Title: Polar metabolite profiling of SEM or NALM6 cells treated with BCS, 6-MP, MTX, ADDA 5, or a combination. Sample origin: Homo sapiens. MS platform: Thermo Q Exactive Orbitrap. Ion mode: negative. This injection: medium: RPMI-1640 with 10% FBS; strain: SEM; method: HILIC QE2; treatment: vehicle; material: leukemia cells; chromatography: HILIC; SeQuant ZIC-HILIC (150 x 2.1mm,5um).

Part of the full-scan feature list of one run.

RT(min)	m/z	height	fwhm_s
0.08	136.042	5.9e5	6
0.13	245.039	3.6e5	8
0.13	213.982	1.7e5	14
0.13	199.983	1.4e5	9
0.16	80.965	1.6e6	76
0.34	198.955	1.8e5	98
0.37	89.024	2.6e5	8
0.42	166.056	4.9e5	17
0.42	81.046	3.6e5	12
0.47	94.981	2.1e6	8
0.55	258.921	1.9e5	95
0.57	81.046	3.9e5	12
0.60	135.031	3.7e5	23
0.73	94.981	2.2e6	6
0.78	396.961	1.4e5	104
0.83	106.042	4.0e5	6
0.83	89.024	2.7e5	26
0.96	94.981	2.2e6	16
0.96	89.024	2.6e5	5
1.07	135.947	3.2e5	83
1.09	166.056	5.5e5	25
1.12	94.981	2.3e6	9
1.12	194.907	3.6e5	96
1.14	162.961	1.4e5	96
1.17	89.024	3.0e5	19
1.22	94.981	2.3e6	6
1.32	76.970	3.1e5	54
1.35	135.031	3.4e5	9
1.45	80.965	8.5e5	20
1.51	135.031	3.4e5	8
1.71	245.972	4.2e5	84
1.74	747.521	8.6e5	10
1.74	865.508	2.0e5	9
1.74	819.523	1.7e5	9
1.74	867.522	1.6e5	7
1.76	883.539	1.3e6	10
1.76	484.306	1.0e6	9
1.76	836.550	8.8e5	12
1.76	810.533	8.6e5	10
1.76	786.534	7.9e5	10
